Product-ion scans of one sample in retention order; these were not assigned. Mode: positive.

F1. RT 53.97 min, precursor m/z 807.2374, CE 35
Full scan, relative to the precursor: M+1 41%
mz	271.0798	313.0965	433.1353	475.1733	501.1818	519.1559	541.2169	559.2411	721.2148	789.2409
RelativeIntensity	78	1	8	3	3	100	1	7	2	2

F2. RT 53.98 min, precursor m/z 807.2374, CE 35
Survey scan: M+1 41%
mz	271.1012	272.1838	313.2505	433.1971	475.2045	501.2656	519.1568	520.1733	541.3097	559.2617	721.1432	789.2399
RelativeIntensity	71	1	1	7	3	2	100	3	1	8	2	2

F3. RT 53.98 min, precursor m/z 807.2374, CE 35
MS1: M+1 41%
mz	271.1056	272.1942	273.1715	313.3632	433.1832	434.1529	435.0694	476.2281	477.1895	501.2288	502.2649	503.3003	519.1264	520.1729	521.2348	542.4396	559.2227	560.4147	561.2953	675.6528	722.2245	723.1453	790.1537	791.2868
RelativeIntensity	86	49	18	2	8	7	4	2	1	1	2	1	58	100	59	1	6	7	4	1	2	2	5	5

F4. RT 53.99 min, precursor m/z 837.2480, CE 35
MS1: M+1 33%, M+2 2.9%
mz	258.0891	271.0935	286.1467	301.1133	302.2665	463.1620	505.1317	519.2192	530.9421	549.1362	550.1175	571.3997	589.3707	605.1516	742.5323	751.3680	767.6848	804.7810	805.5749	818.5067	819.2658
RelativeIntensity	5	6	11	82	2	10	5	8	1	100	5	1	6	1	1	4	1	2	1	4	4

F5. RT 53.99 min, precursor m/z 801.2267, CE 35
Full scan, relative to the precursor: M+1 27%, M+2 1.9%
mz	258.0646	271.1419	286.1068	301.1073	668.0709	765.1939	782.5200	783.2701
RelativeIntensity	3	2	9	100	1	2	2	8

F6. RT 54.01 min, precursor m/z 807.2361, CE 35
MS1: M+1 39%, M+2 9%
mz	271.1190	272.1897	313.2197	433.0853	475.1934	501.2021	519.1116	520.1461	541.3049	559.3340	721.1514	789.2642
RelativeIntensity	75	2	1	6	3	2	100	3	2	9	2	2

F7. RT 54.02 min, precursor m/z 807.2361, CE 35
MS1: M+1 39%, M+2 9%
mz	271.1244	272.1417	273.0977	314.2637	380.3845	433.2344	434.1653	475.2239	476.2766	519.1660	520.1984	521.2747	542.3652	559.2112	560.3759	561.2328	776.6526	790.3692	791.2318
RelativeIntensity	84	60	17	1	1	5	5	1	3	56	100	49	2	5	7	7	1	5	2

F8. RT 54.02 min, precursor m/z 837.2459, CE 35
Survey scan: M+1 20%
mz	258.0943	271.1237	286.1336	301.0782	302.1071	343.1740	397.2197	433.3163	463.1735	505.1542	519.2637	531.2467	549.1991	550.2637	551.1498	589.3464	751.3270	805.1148	818.5322	819.3571
RelativeIntensity	4	4	11	97	1	2	1	1	15	4	4	3	100	5	1	9	4	2	3	5

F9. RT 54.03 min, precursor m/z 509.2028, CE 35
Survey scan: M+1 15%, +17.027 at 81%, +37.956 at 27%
mz	288.9477	329.3414	330.1503	345.2408	357.9850	363.1207	365.3794	368.2056	389.2340	391.2390	433.4796	436.4722	463.1437	465.2145	472.4000	473.4241	491.3618	492.4136	499.3035
RelativeIntensity	20	12	17	31	10	12	7	13	11	9	9	16	24	36	34	12	100	20	17

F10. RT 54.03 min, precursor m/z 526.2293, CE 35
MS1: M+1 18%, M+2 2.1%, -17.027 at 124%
mz	271.0234	291.0052	309.1907	333.0981	341.2203	344.8428	357.3240	359.2877	360.2958	361.2062	362.1295	380.0547	454.5280	482.3945	490.2346	494.7858	498.1098	508.3147	509.4810	512.2451	514.5809
RelativeIntensity	8	3	12	6	4	3	3	5	4	4	20	100	5	24	2	10	3	42	3	4	4

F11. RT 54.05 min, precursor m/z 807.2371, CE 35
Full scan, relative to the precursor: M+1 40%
mz	271.0665	272.0878	273.1052	314.1777	367.7524	433.0773	434.1472	435.1989	476.0233	477.2180	502.1940	519.1578	520.1110	521.1320	541.7629	543.3223	559.2254	560.1668	561.3288	563.2072	657.4374	675.4931	722.3459	723.5866	759.3956	765.6125	790.4828	791.3254
RelativeIntensity	97	63	18	1	2	4	4	3	3	1	2	57	100	58	2	1	7	16	10	1	1	2	2	1	2	1	4	6

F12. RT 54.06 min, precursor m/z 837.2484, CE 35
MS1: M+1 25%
mz	258.0584	271.1690	286.1243	301.1747	302.1230	343.2611	463.0526	505.1529	519.2338	531.0863	549.1208	550.2448	551.2533	571.3391	589.2305	751.2234	801.3045	818.3248	819.4034
RelativeIntensity	4	4	11	99	1	2	13	5	5	2	100	6	1	2	9	4	2	2	5

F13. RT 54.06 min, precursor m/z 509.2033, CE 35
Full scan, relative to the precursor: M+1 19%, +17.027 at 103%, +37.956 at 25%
mz	194.0696	225.0767	234.2518	243.1835	263.1632	271.2555	289.1693	345.1693	347.2685	390.2811	408.2465	422.6876	424.9435	441.0215	451.1960	465.1581	474.8968	478.3069	480.9761	490.6887	499.4962
RelativeIntensity	21	21	19	40	64	23	19	21	23	15	19	17	56	25	13	100	21	29	84	13	33

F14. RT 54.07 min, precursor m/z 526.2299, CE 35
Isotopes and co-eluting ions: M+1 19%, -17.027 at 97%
mz	164.8920	271.2565	272.1111	272.8903	309.2194	333.8914	336.9326	343.7289	362.0405	365.4055	380.0563	433.1184	440.3056	445.3754	476.4053	482.7558	494.4595	498.2456	504.6956	508.2802	509.2023	514.4403	516.6976
RelativeIntensity	3	7	3	3	37	7	5	11	67	3	100	3	5	6	9	7	10	5	13	15	7	13	16

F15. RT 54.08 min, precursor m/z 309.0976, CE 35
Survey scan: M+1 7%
mz	96.9113	108.9084	118.9836	137.0545	146.8929	164.9677	183.0836	199.0927	217.0979	230.9214	245.1680	263.1802	273.2466	281.2473	291.0803
RelativeIntensity	1	6	2	14	100	39	2	1	1	2	1	3	5	1	32

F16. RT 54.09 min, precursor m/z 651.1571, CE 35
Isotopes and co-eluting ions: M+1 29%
mz	271.1065	272.0835	313.2108	403.1673	433.0837	475.1647	501.1863	519.1638	520.1350	565.1122	566.1918	633.1967
RelativeIntensity	100	11	1	2	5	4	1	66	13	8	2	1

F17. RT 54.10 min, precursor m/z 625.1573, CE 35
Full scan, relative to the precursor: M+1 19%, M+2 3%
mz	177.0479	215.1871	219.1623	287.1023	303.0148	321.0364	329.1899	339.0790	353.0799	395.1929	413.2456	431.2703	487.2012	505.1946	571.2668	581.4272	589.0513	606.5585	607.3310	608.3104
RelativeIntensity	29	1	2	100	2	2	30	79	2	8	2	1	2	1	3	3	1	6	19	1

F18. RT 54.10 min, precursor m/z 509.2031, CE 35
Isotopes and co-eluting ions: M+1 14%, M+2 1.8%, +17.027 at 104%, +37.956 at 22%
mz	234.0266	242.1026	263.0864	309.2246	325.2015	333.2119	345.4288	353.3191	362.9836	407.1939	419.2701	438.4617	439.4734	441.3362	445.3226	465.3781	478.8848	480.7206	491.2866
RelativeIntensity	7	11	11	12	13	10	14	7	13	9	8	15	27	14	8	100	8	10	94

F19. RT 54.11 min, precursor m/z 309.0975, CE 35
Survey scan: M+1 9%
mz	108.9604	137.0353	146.9047	164.9716	179.0414	183.0618	217.1772	245.1298	263.1807	273.2425	291.0379
RelativeIntensity	4	11	100	33	1	2	2	3	2	3	27

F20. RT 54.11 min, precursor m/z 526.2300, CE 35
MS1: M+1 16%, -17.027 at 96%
mz	165.1775	183.0308	270.7616	309.0297	345.1240	347.0839	362.0894	380.0669	381.7605	395.2834	421.8101	423.3014	433.2110	434.4238	437.4750	460.0281	460.9258	481.8607	482.7628	489.4622	494.1808	496.3917	498.7814	507.4531	508.4084	510.5058	517.8106	519.1876
RelativeIntensity	4	4	5	18	12	8	52	100	7	4	5	3	9	3	3	3	5	4	15	4	6	9	9	5	46	5	11	6

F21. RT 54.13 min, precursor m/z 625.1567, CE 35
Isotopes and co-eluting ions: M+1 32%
mz	177.0775	261.2164	287.0584	303.3652	321.1552	329.2013	339.1329	353.2474	395.1262	413.3328	431.2214	449.3127	487.3442	570.8401	571.4451	581.4748	588.7284	606.5015	607.2184
RelativeIntensity	28	2	100	1	2	31	93	1	10	2	2	3	3	1	1	2	1	4	23

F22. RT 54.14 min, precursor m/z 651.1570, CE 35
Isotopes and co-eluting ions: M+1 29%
mz	271.1084	272.1910	403.2051	433.1442	434.2465	475.1616	501.1433	519.1713	520.1562	565.1069	566.2238	633.1728
RelativeIntensity	100	14	3	5	1	4	1	68	14	7	2	1

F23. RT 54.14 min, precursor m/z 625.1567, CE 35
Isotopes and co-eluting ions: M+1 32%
mz	176.9365	287.0718	288.1669	321.0895	322.3185	329.1967	330.2520	339.0753	340.1467	395.2017	396.2546	413.2400	414.1277	432.5004	450.2267	488.3558	494.4507	532.0517	537.2587	559.9367	561.8920	581.4698	584.4851	589.5563	590.3604	607.1657	608.1429	616.7621
RelativeIntensity	56	98	68	6	5	70	62	100	71	30	34	7	5	8	10	9	4	7	5	7	5	15	4	5	6	48	80	12

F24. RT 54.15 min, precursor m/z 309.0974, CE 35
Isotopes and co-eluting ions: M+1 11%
mz	96.9918	108.9675	137.0123	146.9792	164.9507	179.0447	217.1241	245.1925	263.2087	273.2010	291.1393
RelativeIntensity	2	4	10	100	28	1	1	1	1	3	26

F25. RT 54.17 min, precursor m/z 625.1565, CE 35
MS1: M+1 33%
mz	176.9734	261.2013	287.1124	321.0900	329.2078	339.1328	353.1039	365.2471	395.2004	413.2542	431.1573	449.2972	487.3331	505.1850	571.1918	581.4332	589.2015	607.0897
RelativeIntensity	27	1	100	3	27	88	2	1	9	3	2	1	3	2	1	1	3	20

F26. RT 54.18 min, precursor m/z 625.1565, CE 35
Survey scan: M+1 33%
mz	177.0884	178.0217	287.1350	288.1818	328.0497	329.2130	330.2137	339.1851	340.1574	354.2919	395.2188	396.1518	414.1608	450.3618	469.1271	488.2399	505.4149	563.4724	572.0729	581.7051	582.5100	585.5262	590.0938	592.9787	598.4184	606.3735	607.3267	608.2772
RelativeIntensity	37	11	100	81	4	63	54	67	61	5	15	27	10	33	3	5	5	4	3	11	6	4	4	4	3	4	22	74

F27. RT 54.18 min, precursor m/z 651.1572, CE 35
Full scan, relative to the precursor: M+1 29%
mz	271.1349	272.1097	403.1908	433.1163	475.1835	476.2283	501.2565	519.1997	520.1800	565.1068	566.2051	633.1255
RelativeIntensity	100	15	2	5	3	1	2	70	15	7	2	1

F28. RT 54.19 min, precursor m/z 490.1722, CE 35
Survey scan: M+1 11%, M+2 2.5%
mz	214.8891	286.0157	309.0117	317.3630	318.1029	339.1660	341.2217	343.2497	344.2305	353.2731	357.9301	383.0989	403.2537	408.3138	411.7614	419.1741	454.9831	459.4242	463.0151	471.3457	472.5047	473.2859	475.8063	481.7737
RelativeIntensity	16	16	15	21	20	16	43	16	21	36	19	22	31	18	18	20	16	28	23	100	68	23	16	22

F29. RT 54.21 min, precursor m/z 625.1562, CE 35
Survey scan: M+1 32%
mz	177.0352	178.0365	219.0934	287.1184	288.1473	329.1744	330.2563	339.1805	340.1613	365.1573	366.2208	395.2124	396.2271	413.2776	449.1401	450.3371	488.3381	505.2962	506.4479	513.4766	537.5953	554.4372	581.5436	590.1612	597.6044	603.8864	607.7234	608.3532
RelativeIntensity	54	29	10	64	88	100	61	76	84	7	13	26	30	8	16	40	21	10	11	6	6	8	11	13	7	13	33	69

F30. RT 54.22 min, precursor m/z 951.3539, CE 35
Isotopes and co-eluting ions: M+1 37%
mz	271.3230	325.3061	519.2468	534.5280	549.3266	575.1251	649.4097	703.3592	747.6431	770.2000	772.1399	787.5879	789.5801	803.1939	811.4626	819.8383	821.6126	847.5936	865.3068	903.5395	919.2965	922.5839	933.2039
RelativeIntensity	4	4	39	3	3	3	2	3	2	3	3	4	2	2	3	2	3	4	2	2	3	2	100

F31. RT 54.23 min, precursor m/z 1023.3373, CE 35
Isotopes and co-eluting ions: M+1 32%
mz	313.2487	433.1796	519.1938	520.6826	546.4865	550.0139	551.2332	561.2839	561.9550	579.5458	585.4026	675.0854	693.7115	697.3976	713.4954	729.3246	752.3248	775.4095	905.2816	922.7675	929.7191	936.5432	941.2491	959.1787	968.5460	976.3123	977.3285	979.4353
RelativeIntensity	5	4	100	2	2	2	4	2	2	2	3	2	3	2	2	14	2	2	4	3	2	3	30	20	2	8	76	2

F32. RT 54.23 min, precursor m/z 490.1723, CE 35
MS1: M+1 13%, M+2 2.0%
mz	171.1255	270.0495	284.0510	296.7077	309.0401	320.7556	327.2523	356.4079	384.2979	388.3763	397.6767	407.3147	408.7374	413.0767	417.3877	444.3083	457.1996	458.1779	459.7821	463.4499	472.2678	474.1117
RelativeIntensity	10	10	9	9	8	10	10	12	11	7	9	7	15	7	17	10	8	13	6	7	100	9

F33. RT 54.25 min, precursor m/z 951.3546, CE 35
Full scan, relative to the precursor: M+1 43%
mz	271.1819	301.2835	301.9723	325.3041	501.4992	519.1414	530.1802	549.3541	597.2533	665.0707	709.5141	788.4687	805.7271	839.2813	915.4922	932.5245	933.3884
RelativeIntensity	7	1	2	2	2	19	4	2	3	2	1	2	3	2	2	15	100

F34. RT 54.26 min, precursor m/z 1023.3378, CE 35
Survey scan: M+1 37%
mz	297.1345	367.0306	433.4134	501.3544	519.1545	520.2654	543.2502	561.3441	609.1946	685.5487	693.2646	729.3797	735.2317	771.3231	775.6403	824.2885	860.7838	862.2832	891.2306	939.8076	941.2418	959.4114	961.3831	977.1228	978.0974	979.4883	1004.6777	1005.5151
RelativeIntensity	2	3	6	3	88	7	2	2	2	3	4	16	6	4	2	2	4	3	3	2	9	18	3	100	2	2	5	5

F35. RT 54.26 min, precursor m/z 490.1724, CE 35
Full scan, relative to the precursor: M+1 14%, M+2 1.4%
mz	175.0564	288.1768	305.2223	317.2200	337.0685	341.2383	342.6694	357.2802	361.1783	409.8553	415.4566	418.2928	428.3741	430.4261	448.7249	471.6643	472.4460	473.3121
RelativeIntensity	23	21	38	93	36	52	25	14	21	27	31	18	18	23	54	100	79	38

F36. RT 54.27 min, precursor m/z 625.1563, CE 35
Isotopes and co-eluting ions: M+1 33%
mz	176.9962	177.9666	287.2345	288.1316	289.0872	321.3267	329.1287	330.3204	331.2322	339.2995	340.3268	341.1633	396.2438	397.2862	413.1047	430.3643	433.1025	450.3416	451.2830	489.4435	518.9825	573.1537	583.4063	591.5175	601.4691	607.3673	608.6046	609.3535
RelativeIntensity	22	10	16	39	24	8	15	27	15	20	23	16	7	7	7	6	5	22	6	6	6	7	12	9	11	10	20	100

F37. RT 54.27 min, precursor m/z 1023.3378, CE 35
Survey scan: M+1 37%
mz	379.1222	519.1790	520.1972	521.1520	549.4718	653.1515	672.3317	693.3564	697.6187	712.2592	718.3966	754.1753	775.1259	816.5510	843.7151	876.7147	923.8661	934.3087	942.0880	959.5054	960.1715	977.2748	978.2517	980.3339	987.9523	997.2297	1006.1296
RelativeIntensity	2	100	20	2	2	3	2	6	3	4	2	3	3	4	3	3	5	5	10	11	2	94	89	3	3	4	3

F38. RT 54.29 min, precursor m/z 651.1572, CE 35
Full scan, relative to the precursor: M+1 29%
mz	271.0970	313.2098	403.2319	433.1802	475.2004	501.2581	519.1600	565.1137	632.4824	633.3276
RelativeIntensity	100	1	2	5	3	1	65	7	1	1

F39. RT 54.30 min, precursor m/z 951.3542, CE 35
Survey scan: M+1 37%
mz	379.3883	415.1286	437.1469	475.2871	477.1549	519.2009	531.2466	611.4810	641.5728	667.6765	685.5508	703.3178	770.4770	771.5207	843.0649	865.5660	875.3019	882.6910	914.8292	915.5578	932.6049	933.3615
RelativeIntensity	3	3	3	3	2	32	3	3	3	4	9	6	4	4	9	3	4	4	5	5	24	100

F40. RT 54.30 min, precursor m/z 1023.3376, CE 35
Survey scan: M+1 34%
mz	313.0155	338.3209	349.0465	404.9473	433.2137	466.1396	517.6725	519.1443	519.7975	521.2708	525.1118	561.1634	684.8364	723.5080	729.4271	775.5181	860.2375	888.7743	891.2186	923.1793	940.3036	941.2765	950.8787	957.8623	959.1932	977.2632	1004.8281	1005.5054
RelativeIntensity	1	3	2	3	7	2	1	100	2	2	1	5	2	2	9	3	1	1	2	1	2	7	2	3	14	78	6	1

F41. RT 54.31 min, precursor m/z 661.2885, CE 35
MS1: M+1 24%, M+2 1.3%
mz	506.4055	508.3196	510.1584	521.1017	538.1547	539.3066	594.7875	611.3830	616.6633	617.3568	628.7488	629.3784	642.6955	643.3071
RelativeIntensity	7	1	1	1	100	2	1	7	1	5	7	13	9	36

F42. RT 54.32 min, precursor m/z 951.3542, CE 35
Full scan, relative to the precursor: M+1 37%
mz	271.1721	272.2517	301.1457	367.8514	396.8055	434.5140	519.1326	520.3026	549.3359	592.3636	617.5975	685.4496	789.8354	893.4370	901.1771	902.5879	915.5814	933.2385	934.3360
RelativeIntensity	4	5	2	2	2	2	37	9	2	2	2	7	2	3	2	4	5	100	25

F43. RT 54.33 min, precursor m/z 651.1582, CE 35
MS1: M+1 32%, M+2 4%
mz	271.1007	403.1447	433.1888	475.2345	501.2239	519.1566	565.1334	633.2324
RelativeIntensity	100	2	6	3	2	64	6	1

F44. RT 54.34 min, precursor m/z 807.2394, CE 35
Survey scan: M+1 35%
mz	271.0900	313.1709	367.2211	433.2003	475.2164	501.2947	519.1285	520.1901	541.2772	559.2039	674.2975	721.3300	788.4834	789.2925
RelativeIntensity	100	3	2	5	1	2	92	2	2	16	1	2	2	3

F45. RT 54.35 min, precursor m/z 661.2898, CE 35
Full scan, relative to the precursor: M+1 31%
mz	506.1953	538.1451	611.2950	628.5044	629.3151	643.1026
RelativeIntensity	10	100	6	3	13	37

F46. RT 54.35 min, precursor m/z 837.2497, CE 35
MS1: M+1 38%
mz	258.1500	286.1703	301.1299	302.1247	343.1248	463.1079	505.1686	531.2430	549.1479	550.2457	571.2975	589.2523	751.2004	819.2109
RelativeIntensity	5	10	84	3	2	9	4	2	100	6	2	7	3	3

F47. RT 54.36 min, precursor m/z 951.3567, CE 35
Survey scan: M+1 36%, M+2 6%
mz	327.3759	519.2724	526.3322	609.2007	667.5364	699.3646	704.6778	713.3071	716.3748	754.3776	759.3971	765.7465	791.2658	817.5151	906.2388	913.8842	915.4315	919.5922	921.1956	933.2307	934.2349
RelativeIntensity	3	5	8	3	6	3	5	9	6	5	10	7	7	9	7	5	11	6	7	100	90

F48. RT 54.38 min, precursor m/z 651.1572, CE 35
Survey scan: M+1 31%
mz	271.1059	313.1324	403.2468	433.2323	475.1450	501.1615	519.1635	565.1664	633.1296
RelativeIntensity	100	1	2	5	4	2	64	6	1

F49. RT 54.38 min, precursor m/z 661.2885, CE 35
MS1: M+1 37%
mz	506.3120	538.1329	611.3693	616.2532	617.3462	628.6209	629.3824	642.5789	643.2866
RelativeIntensity	10	100	11	1	1	6	13	7	32

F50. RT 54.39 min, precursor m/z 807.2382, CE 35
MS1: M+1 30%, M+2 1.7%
mz	271.0742	272.0503	313.1016	367.2503	433.1396	475.2091	501.1697	519.1352	520.2622	541.4232	559.2838	721.0823	788.2354	789.2822
RelativeIntensity	93	1	2	2	4	2	3	100	2	2	15	1	2	3

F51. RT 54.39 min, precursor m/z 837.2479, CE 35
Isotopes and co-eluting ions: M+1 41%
mz	258.1082	286.1438	301.1349	302.1205	343.1930	463.0791	505.2017	531.2225	549.1172	550.1982	571.3666	589.2311	590.2970	751.2300	819.2347
RelativeIntensity	5	10	86	3	2	10	4	2	100	6	1	7	1	3	3

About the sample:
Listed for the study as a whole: Petroselinum crispum, blank sample
Mass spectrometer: LTQ-FT (Thermo Fisher Scientific)
Run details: cultivar: Paramount; tissue: shoot; treatment: cultivation shelf grown
Study: LC-MS analysis of parsley
